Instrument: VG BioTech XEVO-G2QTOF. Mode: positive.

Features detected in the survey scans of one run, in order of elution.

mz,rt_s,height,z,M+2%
323.076,257,5.2e2,-,-
391.069,257,5.1e2,-,-
182.985,257,4.6e2,-,-
193.050,257,5.8e2,-,-
1211.308,257,4.9e2,-,-
436.178,258,3.0e2,-,-
380.046,258,4.4e2,-,-
514.112,258,3.7e2,-,-
363.074,258,3.6e2,-,-
734.089,258,4.0e2,-,-
386.142,258,3.3e2,-,-
119.052,258,3.3e2,-,-
212.090,258,3.4e2,-,-
545.122,258,2.9e2,-,-
469.179,258,6.8e2,-,-
518.140,258,4.4e2,-,-
192.039,258,3.5e2,-,-
160.075,258,3.2e2,-,-
1183.286,259,5.9e2,-,-
231.064,259,3.3e2,-,-
229.975,259,5.4e2,-,-
186.959,259,4.7e2,-,-
191.031,259,3.0e2,-,-
395.007,259,7.0e2,-,-
207.138,259,6.5e2,-,-
436.034,259,5.4e2,-,-
176.071,259,4.5e2,-,-
1211.304,259,3.1e2,-,-
326.056,259,3.1e2,-,-
381.042,259,3.1e2,-,-
514.106,259,5.8e2,-,-
212.093,259,3.4e2,-,-
359.112,259,3.2e2,-,-
735.106,259,3.1e2,-,-
335.157,259,4.9e2,-,-
561.167,259,4.0e2,-,-
379.105,259,3.5e2,-,-
239.088,259,3.2e2,-,-
397.008,259,3.4e2,-,-
229.978,259,3.3e2,-,-
341.088,260,8.5e2,-,-
573.269,260,4.5e2,-,-
110.022,260,3.4e2,-,-
182.990,260,3.4e2,-,-
386.137,260,3.0e2,-,-
363.068,260,7.6e2,-,-
225.075,260,6.9e2,-,-
154.990,260,4.6e2,-,-
380.050,260,3.1e2,-,-
436.021,260,3.9e2,-,-
397.014,260,2.9e2,-,-
355.115,261,4.7e2,-,-
182.985,261,3.8e2,-,-
287.056,261,3.9e2,-,-
339.067,261,8.0e2,-,-
1181.262,261,3.7e2,-,-
209.156,261,3.6e2,-,-
110.021,261,4.5e2,-,-
325.052,261,3.4e2,-,-
648.121,261,8.3e2,-,-
111.022,261,4.0e2,-,-
175.074,262,3.4e2,-,-
341.133,262,4.1e2,-,-
169.981,262,3.3e2,-,-
205.088,262,3.0e2,-,-
184.642,262,4.7e2,-,-
119.052,263,4.2e2,-,-
130.968,263,5.3e2,-,-
166.106,263,4.6e2,-,-
128.953,263,4.1e2,-,-
169.978,263,7.9e2,-,-
340.089,263,3.2e2,-,-
325.103,263,4.1e2,-,-
513.113,263,3.7e2,-,-
367.275,263,7.9e2,-,-
648.142,263,5.0e2,-,-
169.980,263,4.9e2,-,-
340.075,263,4.5e2,-,-
383.111,264,3.6e2,1,-
401.161,264,5.3e2,-,-
184.641,264,5.0e2,-,-
184.645,264,4.6e2,-,-
180.030,264,3.2e2,-,-
111.022,264,4.6e2,-,-
648.130,264,8.0e2,-,-
331.125,265,4.9e2,-,-
109.101,265,3.3e2,-,-
355.122,265,5.0e2,-,-
340.082,265,4.1e2,-,-
513.101,265,3.1e2,-,-
165.104,266,2.9e2,-,-
335.055,266,6.5e2,-,-
383.113,266,2.9e2,-,-
182.985,266,4.9e2,-,-
111.020,266,3.9e2,-,-
648.130,266,6.9e2,-,-
191.034,266,4.8e2,-,-
335.061,267,8.0e2,-,-
154.988,267,4.3e2,-,-
648.124,267,6.0e2,-,-
112.019,267,2.9e2,-,-
133.099,267,6.2e2,-,-
209.154,267,5.3e2,-,-
164.071,267,7.8e2,-,-
317.052,267,5.2e2,1,-
335.165,268,4.8e2,-,-
335.066,268,6.2e2,-,-
137.058,268,3.1e2,-,-
559.205,268,3.6e2,-,-
340.077,268,3.1e2,-,-
128.951,268,5.1e2,-,-
191.139,268,5.5e2,-,-
127.039,268,5.6e2,-,-
647.111,268,5.6e2,-,-
335.057,269,4.1e2,-,-
184.136,269,3.5e2,-,-
110.019,269,4.2e2,-,-
130.966,269,5.4e2,-,-
648.135,269,3.7e2,-,-
231.054,270,4.2e2,-,-
111.022,270,5.1e2,-,-
171.990,270,3.4e2,-,-
213.089,270,3.7e2,-,-
209.155,270,6.4e2,-,-
747.324,270,7.7e2,-,-
182.985,270,4.7e2,-,-
355.107,271,4.5e2,-,-
184.141,271,3.8e2,-,-
648.126,271,3.7e2,-,-
112.020,271,3.0e2,-,-
130.965,271,3.5e2,-,-
161.095,271,3.3e2,-,-
231.052,271,4.4e2,-,-
209.152,271,4.6e2,-,-
111.021,271,4.2e2,-,-
325.106,272,2.9e2,-,-
335.064,272,3.0e2,-,-
130.966,272,6.0e2,-,-
517.166,272,4.6e2,-,-
355.115,272,4.6e2,-,-
207.139,272,3.3e2,-,-
747.334,273,3.3e2,-,-
179.107,273,3.0e2,-,-
351.065,273,4.2e2,-,-
207.138,273,4.5e2,-,-
154.991,273,4.4e2,-,-
647.107,274,2.9e2,-,-
130.970,274,3.1e2,-,-
147.042,274,3.0e2,-,-
648.130,274,3.1e2,-,-
110.022,274,3.8e2,-,-
223.062,274,3.5e2,-,-
147.045,274,4.5e2,-,-
223.058,274,3.2e2,-,-
346.114,274,7.0e2,-,-
197.082,275,6.8e2,1,-
487.126,275,7.0e2,-,-
105.034,275,6.4e2,-,-
182.985,275,3.6e2,-,-
184.142,275,3.2e2,-,-
385.129,275,3.1e2,-,-
176.111,275,7.9e2,-,-
242.071,275,3.2e2,-,-
351.061,275,3.1e2,-,-
147.046,275,3.8e2,-,-
231.050,275,5.9e2,-,-
823.343,275,3.1e2,1,-
488.123,275,3.1e2,-,-
182.990,275,3.0e2,-,-
700.269,275,4.8e2,1,-
237.119,276,6.1e2,-,-
335.060,276,6.0e2,-,-
197.084,276,4.6e2,-,-
619.290,276,3.0e2,-,-
155.068,276,3.8e2,-,-
317.051,276,3.2e2,-,-
388.160,276,3.2e2,-,-
781.349,276,3.7e2,-,-
209.152,276,7.1e2,-,-
700.284,276,4.3e2,-,-
797.323,276,4.0e2,-,-
781.328,276,5.8e2,1,-
619.273,276,4.1e2,-,-
182.988,276,3.1e2,-,-
700.256,276,3.3e2,-,-
133.101,277,8.0e2,-,-
128.953,277,4.8e2,-,-
241.074,277,4.5e2,-,-
127.038,277,6.0e2,-,-
149.044,277,4.8e2,-,-
128.950,277,7.4e2,-,-
409.088,277,4.0e2,-,-
648.131,277,2.9e2,-,-
184.139,277,3.6e2,-,-
111.022,277,3.8e2,-,-
149.047,277,3.5e2,-,-
700.266,277,3.0e2,-,-
111.020,278,5.6e2,-,-
189.090,278,3.3e2,-,-
169.978,278,6.6e2,-,-
